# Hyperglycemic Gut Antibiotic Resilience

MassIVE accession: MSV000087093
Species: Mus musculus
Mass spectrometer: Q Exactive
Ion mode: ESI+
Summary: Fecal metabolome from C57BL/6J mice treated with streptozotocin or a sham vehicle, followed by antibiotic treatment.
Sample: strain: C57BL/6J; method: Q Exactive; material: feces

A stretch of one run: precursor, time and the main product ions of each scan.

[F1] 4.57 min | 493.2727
70.0637[84]
84.0790[182]
86.0946[80]
91.0525[107]
98.0944[126]
112.1100[141]
113.0690[82]
119.0469[342]
120.0545[207]
146.0340[77]
155.1146[205]
251.0650[126]
265.0807[256]
493.2718[1000]

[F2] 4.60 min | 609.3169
152.0675[140]
271.1389[152]
299.1331[341]
331.1608[210]
343.1573[147]
344.1673[181]
348.1982[118]
359.1525[439]
466.2239[1000]
467.2338[146]
484.2341[136]
485.2442[229]
591.3052[759]
609.3151[188]

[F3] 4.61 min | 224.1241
58.0642[153]
60.0798[103]
79.0528[233]
91.0525[188]
93.0682[781]
95.0475[64]
103.0522[33]
105.0427[46]
113.9611[32]
119.0468[89]
121.0626[216]
165.0516[453]
224.1237[1000]

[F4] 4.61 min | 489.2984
69.0687[68]
70.0638[105]
84.0792[48]
86.0948[1000]
116.0685[269]
120.0785[713]
229.1503[178]
233.1602[302]
261.1546[473]
374.2374[80]

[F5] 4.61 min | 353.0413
67.0530[25]
69.0684[24]
81.0682[44]
84.0790[52]
93.0680[38]
94.0632[25]
105.0679[29]
120.0786[25]
194.0776[41]
255.0751[45]
271.0695[361]
273.0853[103]
287.0648[27]
353.0403[1000]

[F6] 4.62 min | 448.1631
84.0791[108]
86.0948[83]
91.0525[103]
105.0680[77]
125.0449[100]
140.0681[106]
168.0623[90]
172.1087[139]
200.1035[115]
228.0974[1000]
315.1272[347]
325.1121[156]
343.1210[76]
412.1415[382]

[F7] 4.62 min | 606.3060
70.0638[82]
72.0794[195]
84.0791[127]
107.0471[764]
123.0418[190]
149.0568[70]
165.0514[62]
205.1296[70]
206.1136[1000]
277.1856[420]
424.2499[65]
440.2457[428]
458.2549[130]
606.3039[262]

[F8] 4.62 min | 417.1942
55.0534[83]
70.0636[90]
72.0794[874]
79.0523[58]
81.0685[58]
84.0793[220]
86.0947[96]
107.0470[583]
123.0417[1000]
137.0569[79]
165.0517[365]
236.1234[919]
253.1498[729]
417.1927[527]

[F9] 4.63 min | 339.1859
55.0534[122]
67.0531[92]
81.0682[120]
84.0791[103]
95.0835[87]
105.0679[75]
126.0524[100]
136.0730[608]
150.0523[72]
152.0678[71]
164.0675[1000]
182.0780[805]
289.1489[115]
339.1880[100]

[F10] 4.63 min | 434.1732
107.0472[1000]
133.0622[43]
173.0568[46]
185.0564[55]
203.0665[145]
215.0666[63]
227.0658[87]
269.0754[41]
275.0846[66]
297.1072[46]
321.1065[123]

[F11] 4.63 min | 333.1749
81.0684[79]
84.0791[134]
93.0680[53]
98.0583[59]
100.0739[226]
103.0523[363]
125.1049[135]
126.0890[395]
131.0467[1000]
140.1408[233]
144.0992[80]
185.1251[377]
203.1357[238]
333.1750[118]

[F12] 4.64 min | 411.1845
72.0794[50]
84.0792[67]
85.0266[71]
89.0369[64]
91.0526[89]
117.0313[253]
119.0470[108]
145.0257[620]
147.0414[535]
149.0568[99]
177.0513[1000]
218.1137[52]
235.1395[317]
265.1497[255]

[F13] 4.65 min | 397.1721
59.0482[58]
148.0728[159]
150.0886[46]
176.1035[106]
188.1035[60]
192.1346[144]
216.1341[135]
234.1442[1000]

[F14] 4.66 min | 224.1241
58.0642[165]
60.0798[92]
79.0527[237]
91.0525[230]
93.0681[740]
95.0473[89]
103.0522[40]
105.0425[42]
119.0466[92]
121.0625[232]
164.0674[202]
165.0515[440]
178.0830[38]
224.1235[1000]

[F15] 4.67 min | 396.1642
59.0482[50]
148.0729[144]
176.1037[94]
188.1033[54]
192.1346[125]
216.1341[124]
234.1442[1000]

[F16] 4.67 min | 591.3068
136.0731[138]
164.0671[122]
180.0985[81]
211.1192[160]
212.1261[95]
225.1340[186]
271.1392[88]
283.1379[101]
285.1537[244]
343.1582[677]
344.1660[787]
466.2248[329]
467.2319[199]
591.3065[1000]

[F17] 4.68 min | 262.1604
67.0530[133]
81.0684[119]
83.0476[112]
93.0679[91]
109.0995[94]
111.0419[325]
111.0783[170]
135.1141[71]
153.1245[97]
163.1087[328]
181.1189[293]
191.1030[278]
209.1134[158]
227.1234[1000]

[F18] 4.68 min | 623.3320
211.1188[93]
271.1025[111]
285.1541[101]
299.1334[212]
301.1485[99]
343.1587[161]
344.1663[143]
348.1998[162]
394.2034[118]
438.1937[99]
466.2245[1000]
467.2317[190]
468.2400[95]
591.3062[849]

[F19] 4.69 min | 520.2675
69.0686[44]
70.0638[86]
74.0585[99]
86.0948[1000]
116.0685[235]
120.0785[374]
127.0478[70]
187.1404[42]
240.1295[289]
258.1396[235]
263.1337[112]

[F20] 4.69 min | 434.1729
69.0685[58]
70.0638[55]
79.0529[80]
81.0683[69]
84.0792[97]
85.0997[61]
105.0680[88]
107.0471[1000]
185.0562[69]
203.0664[161]
215.0662[88]
227.0662[55]
275.0872[62]
321.1060[130]

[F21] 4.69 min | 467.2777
82.0636[74]
84.0792[1000]
86.0947[95]
124.0733[117]
126.0527[67]
129.0998[111]
138.0526[116]
140.0678[72]
148.1093[95]
194.1140[561]
196.1293[108]
239.1342[97]
350.2003[180]
467.2813[760]

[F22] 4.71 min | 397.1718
59.0482[61]
148.0728[156]
150.0884[46]
176.1038[103]
188.1034[55]
192.1346[142]
216.1341[123]
234.1442[1000]

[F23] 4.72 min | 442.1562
89.0367[49]
117.0312[216]
145.0257[530]
146.0290[124]
148.1092[1000]
149.0567[62]
177.0512[976]
178.0546[232]
235.1396[241]
265.1494[249]
266.1527[110]

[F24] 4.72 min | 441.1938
89.0368[46]
117.0312[198]
145.0256[558]
149.0568[66]
177.0512[1000]
265.1494[346]
441.1919[50]

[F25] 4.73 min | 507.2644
60.0798[184]
81.0684[73]
85.0268[567]
91.0525[91]
93.0682[85]
119.0835[104]
126.0196[289]
144.0992[91]
175.1449[75]
185.1291[83]
203.1391[85]
221.1489[92]
382.2509[170]
507.2634[1000]

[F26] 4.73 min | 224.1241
58.0643[125]
60.0798[93]
77.0371[40]
79.0527[234]
91.0525[160]
93.0681[687]
95.0474[70]
105.0425[51]
113.9615[41]
119.0467[72]
121.0624[265]
164.0676[67]
165.0515[367]
224.1236[1000]

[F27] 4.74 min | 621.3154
74.0586[195]
86.0947[175]
116.0686[210]
120.0786[187]
218.0980[318]
263.1332[153]
299.1335[180]
346.1840[295]
359.1729[198]
373.1681[1000]
464.2098[264]
465.2176[151]
497.2450[189]
589.2910[441]

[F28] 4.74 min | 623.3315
152.0677[83]
211.1188[82]
269.1231[92]
271.1387[139]
299.1334[716]
343.1580[82]
358.1451[75]
359.1503[91]
373.1682[509]
466.2241[855]
467.2320[126]
498.2517[162]
499.2581[295]
591.3059[1000]

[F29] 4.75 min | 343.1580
84.0791[58]
86.0948[43]
136.0731[370]
164.0676[212]
180.0985[50]
184.0393[132]
210.1109[39]
211.1189[191]
224.1264[46]
225.1345[160]
239.1495[57]
269.1232[44]
283.1388[63]
343.1585[1000]

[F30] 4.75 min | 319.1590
93.0681[42]
106.0630[130]
124.0733[65]
132.0781[47]
134.0573[105]
135.0653[60]
148.0728[1000]
166.0831[723]
176.0675[60]
194.0773[394]
273.1544[221]
291.1649[46]
301.1487[192]
319.1581[47]

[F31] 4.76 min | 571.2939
60.0798[173]
79.0527[94]
81.0684[55]
84.0427[183]
85.0267[592]
91.0524[118]
93.0681[106]
105.0678[134]
119.0834[67]
122.0246[112]
130.0473[281]
144.0995[80]
145.0981[84]
571.2928[1000]

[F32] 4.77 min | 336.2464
84.0790[29]
95.0838[14]
107.0709[33]
120.0784[100]
134.0939[24]
137.0569[15]
163.1326[39]
176.1403[31]
190.1557[16]
246.2165[66]
253.9026[11]
274.2110[229]
292.2213[175]
336.2469[1000]

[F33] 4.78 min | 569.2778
60.0798[193]
70.0638[84]
76.0200[103]
79.0527[79]
84.0428[124]
84.0792[88]
85.0268[564]
91.0525[84]
93.0681[91]
105.0678[87]
122.0245[162]
130.0473[198]
145.0985[105]
569.2778[1000]

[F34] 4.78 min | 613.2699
126.0195[727]
157.0983[129]
159.1138[134]
199.1439[118]
208.0596[149]
209.1283[245]
213.1593[126]
227.1385[171]
319.2354[183]
337.2451[343]
462.2578[1000]
480.2682[509]
498.2785[403]
516.2881[152]

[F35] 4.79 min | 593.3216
136.0731[122]
164.0672[132]
211.1188[139]
212.1266[110]
225.1340[105]
270.1313[77]
271.1388[103]
283.1384[64]
285.1539[364]
343.1582[514]
344.1657[1000]
468.2398[148]
469.2485[107]
593.3212[987]

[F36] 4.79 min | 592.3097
136.0731[242]
164.0674[222]
180.0983[61]
211.1185[82]
225.1339[84]
283.1381[46]
343.1582[1000]
344.1619[579]
466.2250[46]
467.2291[72]
592.3086[370]

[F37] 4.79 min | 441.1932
89.0367[53]
117.0312[188]
145.0256[528]
149.0569[66]
177.0511[1000]
265.1492[310]

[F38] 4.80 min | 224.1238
58.0642[169]
60.0797[96]
79.0527[265]
91.0525[239]
93.0681[850]
95.0473[89]
105.0428[41]
119.0472[69]
121.0625[280]
165.0514[464]
224.1236[1000]

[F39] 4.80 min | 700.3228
70.0638[110]
211.1190[139]
212.1261[221]
225.1341[618]
271.1385[372]
283.1384[252]
284.1453[126]
285.1549[135]
299.1696[157]
301.1484[104]
378.1406[217]
450.1597[168]
451.1680[151]
700.3230[1000]

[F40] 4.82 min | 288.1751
81.0683[310]
93.0681[294]
105.0679[258]
107.0834[324]
121.0986[210]
123.1143[248]
147.1139[935]
165.1242[1000]
183.1346[242]
193.1185[234]
217.1178[200]
229.1388[889]
235.1281[260]
253.1382[617]

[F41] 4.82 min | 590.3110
70.0638[69]
72.0792[115]
84.0790[138]
107.0471[886]
122.0247[126]
149.0565[142]
205.1298[103]
206.1134[1000]
220.1294[98]
277.1857[320]
343.1578[355]
424.2496[511]
442.2608[137]
590.3077[334]

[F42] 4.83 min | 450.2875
67.0529[49]
79.0526[48]
81.0683[63]
83.0587[117]
93.0430[58]
95.0585[121]
95.0838[44]
110.0692[1000]
112.0849[47]
116.0684[97]
120.0787[133]
156.0738[167]
404.2811[109]
450.2876[925]

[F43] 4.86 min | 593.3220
136.0730[130]
164.0676[130]
211.1190[150]
212.1270[89]
225.1342[97]
270.1307[68]
271.1388[121]
283.1386[67]
285.1541[386]
343.1585[513]
344.1660[1000]
468.2401[124]
469.2477[91]
593.3217[862]

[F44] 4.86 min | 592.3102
136.0732[225]
164.0676[193]
180.0981[54]
211.1189[73]
225.1336[65]
283.1382[42]
343.1585[1000]
344.1622[513]
466.2243[64]
467.2287[89]
592.3092[371]

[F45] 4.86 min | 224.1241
58.0643[191]
60.0799[81]
79.0528[225]
91.0526[205]
93.0682[761]
95.0474[56]
105.0426[39]
119.0469[98]
121.0626[261]
165.0515[400]
224.1238[1000]

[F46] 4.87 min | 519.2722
69.0686[62]
70.0639[89]
86.0948[1000]
110.0693[102]
116.0685[247]
120.0786[458]
126.0524[60]
239.1345[271]
257.1447[207]
263.1339[151]
519.2759[79]

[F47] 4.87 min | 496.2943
60.0798[68]
86.0948[377]
104.1051[279]
124.9975[235]
184.0699[1000]
478.2865[79]

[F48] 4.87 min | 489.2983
69.0686[62]
70.0639[75]
86.0948[1000]
116.0685[289]
120.0786[675]
229.1502[212]
233.1603[316]
261.1547[550]
374.2365[88]

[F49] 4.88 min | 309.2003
79.0528[59]
81.0684[93]
93.0680[57]
99.0785[48]
180.0776[65]
205.0720[93]
206.0800[301]
207.0874[82]
234.0743[48]
235.0821[75]
263.0764[1000]
273.1787[47]
281.0867[249]
291.1898[70]

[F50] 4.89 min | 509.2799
60.0798[146]
67.0531[69]
69.0686[97]
70.0638[87]
81.0683[119]
84.0791[67]
85.0267[926]
86.0946[83]
95.0837[126]
108.0094[62]
126.0195[407]
144.0990[96]
384.2657[127]
509.2785[1000]

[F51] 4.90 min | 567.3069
63.0339[59]
69.0685[205]
70.0638[300]
84.0790[83]
86.0947[545]
96.0424[446]
105.0677[69]
116.0685[187]
120.0784[75]
131.0467[260]
188.1397[63]
216.1340[80]
311.1684[433]
567.3069[1000]

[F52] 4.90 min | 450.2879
67.0530[70]
70.0638[47]
79.0527[51]
81.0684[70]
83.0586[135]
93.0428[68]
95.0587[161]
95.0836[49]
110.0692[992]
116.0683[61]
120.0786[84]
156.0736[211]
404.2824[136]
450.2874[1000]

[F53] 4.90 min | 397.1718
59.0483[55]
72.0793[50]
84.0791[60]
148.0726[177]
176.1035[107]
188.1035[45]
192.1344[137]
216.1343[121]
234.1441[1000]
379.2872[60]

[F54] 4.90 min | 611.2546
70.0637[134]
95.0836[133]
126.0195[849]
208.0592[218]
209.1284[150]
227.1377[133]
317.2202[190]
335.2299[469]
353.2419[156]
460.2432[312]
478.2524[1000]
496.2619[263]
514.2723[548]
531.2986[186]

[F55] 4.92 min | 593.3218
136.0730[129]
164.0673[126]
211.1188[154]
212.1265[91]
225.1341[124]
270.1306[91]
271.1384[109]
283.1378[51]
285.1540[402]
343.1582[567]
344.1657[1000]
468.2390[163]
469.2466[90]
593.3212[939]

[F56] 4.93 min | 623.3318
86.0947[74]
211.1187[74]
299.1332[595]
343.1579[109]
344.1663[91]
348.2001[82]
358.1445[72]
373.1685[270]
438.1920[72]
466.2242[1000]
467.2319[125]
468.2379[82]
499.2574[109]
591.3051[920]

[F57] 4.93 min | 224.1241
58.0642[155]
60.0798[83]
79.0527[236]
91.0525[199]
93.0681[740]
95.0475[58]
103.0522[32]
105.0426[49]
113.9615[34]
119.0468[81]
121.0625[242]
165.0514[384]
224.1236[1000]

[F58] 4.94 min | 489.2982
69.0685[80]
70.0638[100]
86.0947[1000]
116.0684[302]
120.0785[728]
229.1502[197]
233.1602[328]
261.1543[536]
374.2350[98]

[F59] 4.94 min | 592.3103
136.0732[230]
137.0766[45]
164.0672[252]
180.0981[48]
211.1188[101]
225.1338[76]
283.1384[57]
299.1682[74]
343.1581[1000]
344.1620[521]
466.2259[65]
467.2294[91]
468.2378[48]
592.3090[356]

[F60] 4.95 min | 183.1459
57.0690[139]
72.0794[1000]
113.9615[104]
156.1353[69]

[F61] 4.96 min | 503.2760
69.0685[126]
70.0638[245]
84.0792[168]
86.0948[612]
100.0739[296]
112.1100[484]
116.0683[689]
120.0784[711]
169.1305[357]
197.1251[165]
213.1555[827]
241.1500[892]
263.1335[1000]
388.2146[285]

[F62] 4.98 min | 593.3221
136.0730[122]
164.0673[118]
211.1190[140]
212.1265[98]
225.1339[128]
270.1306[72]
271.1384[98]
283.1383[51]
285.1539[360]
343.1581[488]
344.1656[1000]
468.2398[140]
469.2469[92]
593.3209[843]

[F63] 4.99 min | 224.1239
58.0642[159]
60.0798[90]
79.0527[242]
91.0525[187]
93.0681[713]
95.0472[69]
105.0427[45]
113.9614[52]
119.0469[88]
121.0624[222]
165.0514[368]
224.1235[1000]

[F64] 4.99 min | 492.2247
70.0638[203]
86.0948[50]
116.0683[494]
120.0785[1000]

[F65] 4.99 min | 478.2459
69.0686[44]
70.0638[165]
86.0947[194]
116.0684[327]
120.0784[1000]
188.1244[130]
216.1187[76]
263.1338[147]

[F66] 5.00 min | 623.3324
70.0639[157]
84.0791[151]
86.0945[100]
299.1323[625]
343.1595[97]
344.1660[82]
348.1996[127]
373.1674[232]
432.2560[97]
466.2253[846]
467.2324[126]
498.2492[101]
499.2579[119]
591.3058[1000]

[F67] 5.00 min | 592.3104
136.0731[218]
164.0672[196]
180.0983[51]
211.1191[77]
225.1335[59]
343.1581[1000]
344.1619[515]
466.2233[40]
467.2336[81]
468.2361[51]
592.3088[394]

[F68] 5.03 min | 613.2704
119.0834[107]
126.0196[670]
157.0981[127]
159.1139[138]
199.1442[129]
208.0595[131]
209.1284[210]
227.1385[182]
319.2356[223]
337.2456[336]
462.2578[1000]
480.2682[539]
498.2782[346]
516.2881[156]

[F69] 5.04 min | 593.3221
136.0731[118]
164.0675[128]
211.1188[156]
212.1266[94]
225.1341[123]
270.1306[90]
271.1389[107]
283.1385[65]
285.1539[379]
343.1582[514]
344.1657[1000]
468.2401[130]
469.2477[80]
593.3212[918]

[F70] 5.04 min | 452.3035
55.0534[43]
83.0588[114]
93.0430[66]
95.0585[128]
110.0692[1000]
112.0848[58]
156.0738[202]
406.2972[102]
452.3029[846]

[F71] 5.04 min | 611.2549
126.0195[912]
157.0977[147]
208.0597[195]
209.1285[185]
227.1391[152]
253.1527[156]
317.2196[135]
335.2301[615]
353.2413[131]
460.2423[427]
478.2523[1000]
496.2637[316]
514.2751[539]
531.2974[162]

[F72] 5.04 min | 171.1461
55.0535[298]
72.0430[1000]
81.0683[58]
83.0839[364]
89.0692[982]
90.8746[42]
129.0673[60]
143.0830[53]
171.1459[733]

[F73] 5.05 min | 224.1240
58.0643[172]
60.0799[83]
77.0370[32]
79.0527[221]
91.0525[226]
93.0682[699]
95.0475[71]
103.0521[43]
105.0428[36]
113.9615[39]
119.0471[69]
121.0626[230]
165.0515[339]
224.1237[1000]

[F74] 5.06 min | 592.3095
86.0947[44]
136.0732[218]
164.0677[207]
165.0712[53]
180.0984[69]
211.1191[97]
225.1340[75]
269.1230[42]
283.1387[42]
343.1582[1000]
344.1621[506]
466.2213[54]
467.2308[68]
592.3085[389]

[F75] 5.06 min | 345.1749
67.0531[55]
79.0527[58]
81.0683[60]
84.0791[1000]
93.0682[53]
123.0778[52]
126.0888[160]
174.0880[170]
240.1337[52]
257.1597[120]
291.1889[87]
299.1689[198]
303.1640[61]
345.1736[128]

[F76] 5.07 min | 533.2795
67.0530[128]
79.0527[132]
81.0682[151]
85.0267[313]
95.0838[168]
105.0679[139]
107.0833[140]
126.0196[1000]
131.0830[125]
147.1140[162]
337.2442[232]
462.2579[677]
480.2676[508]
533.2773[516]

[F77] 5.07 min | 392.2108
67.0530[68]
84.0792[1000]
86.0948[278]
93.0683[50]
126.0891[88]
193.1297[56]
259.1759[50]
276.2012[47]
304.1957[228]
318.2120[144]
346.2051[265]
350.1990[68]
364.2161[77]
392.2111[80]

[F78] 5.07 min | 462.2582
81.0682[227]
91.0525[222]
93.0680[221]
95.0836[201]
105.0678[222]
119.0831[247]
126.0195[1000]
133.0986[237]
183.1124[187]
209.1283[247]
227.1386[214]
319.2367[252]
337.2454[475]
462.2550[939]

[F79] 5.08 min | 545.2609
55.0170[153]
57.0326[169]
67.0530[451]
69.0686[191]
81.0682[490]
93.0680[186]
95.0836[457]
97.0265[588]
98.9823[479]
109.0993[300]
115.0367[366]
133.0468[216]
279.2262[1000]
297.2368[542]

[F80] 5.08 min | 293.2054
55.0534[141]
67.0530[89]
79.0526[88]
81.0683[107]
83.0838[104]
91.0524[108]
93.0678[99]
105.0678[106]
107.0833[83]
108.0787[753]
150.0883[176]
168.0986[1000]
275.1952[181]
293.2072[112]

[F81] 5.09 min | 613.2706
126.0195[811]
145.0985[130]
159.1137[147]
185.1291[125]
199.1443[157]
208.0598[150]
209.1285[224]
227.1388[189]
319.2356[243]
337.2454[403]
462.2577[1000]
480.2678[607]
498.2783[420]
516.2886[178]

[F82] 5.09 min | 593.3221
136.0732[109]
164.0674[124]
211.1188[147]
212.1264[92]
225.1342[111]
270.1315[65]
271.1386[105]
283.1389[48]
285.1540[356]
343.1584[528]
344.1658[1000]
468.2401[135]
469.2474[79]
593.3216[827]

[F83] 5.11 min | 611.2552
70.0638[137]
84.0790[125]
126.0196[734]
157.0979[135]
185.1286[115]
208.0599[184]
227.1382[151]
317.2209[179]
335.2297[387]
460.2426[363]
478.2534[1000]
496.2560[273]
514.2728[513]
531.2995[148]

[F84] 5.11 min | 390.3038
67.0530[50]
68.0482[47]
79.0525[46]
81.0682[99]
83.0586[109]
95.0586[473]
95.0836[56]
105.0679[56]
121.0737[68]
343.2677[153]
355.2679[104]
361.2775[249]
373.2780[106]
390.3039[1000]

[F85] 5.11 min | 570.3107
60.0798[152]
70.0638[81]
79.0527[79]
84.0792[241]
85.0268[1000]
91.0525[91]
93.0680[108]
105.0676[99]
119.0833[89]
121.0988[76]
130.0840[185]
144.0991[163]
333.1998[83]
570.3087[743]

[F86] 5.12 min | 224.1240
58.0643[173]
60.0798[81]
79.0527[258]
91.0524[229]
93.0681[734]
95.0474[69]
103.0522[39]
113.9613[49]
119.0470[75]
121.0625[254]
159.9660[34]
165.0515[440]
224.1237[1000]

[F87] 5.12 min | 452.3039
55.0534[66]
57.0690[50]
69.0685[45]
81.0684[86]
83.0587[91]
83.0840[71]
93.0430[62]
95.0586[141]
95.0838[49]
110.0692[1000]
112.0849[45]
156.0738[191]
406.2985[95]
452.3032[953]

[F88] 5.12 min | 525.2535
60.0798[144]
67.0529[96]
79.0527[172]
84.0791[141]
85.0268[1000]
91.0524[196]
105.0678[139]
117.0679[111]
119.0834[87]
130.0839[83]
131.0831[80]
144.0995[90]
303.1533[165]
525.2524[816]

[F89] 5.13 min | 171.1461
55.0535[251]
72.0430[1000]
83.0839[318]
89.0692[763]
116.1422[51]
156.0904[72]
171.1457[750]

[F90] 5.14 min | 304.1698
81.0682[173]
93.0682[135]
105.0677[272]
107.0833[181]
113.0577[79]
119.0834[127]
121.0625[117]
121.0986[171]
135.1143[85]
145.0986[317]
163.1087[1000]
191.1032[228]
209.1133[951]
227.1234[151]

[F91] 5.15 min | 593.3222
136.0731[114]
164.0675[115]
211.1187[121]
212.1266[95]
225.1346[122]
269.1241[57]
270.1316[82]
271.1387[89]
285.1541[409]
343.1582[583]
344.1658[1000]
468.2396[143]
469.2462[82]
593.3213[958]
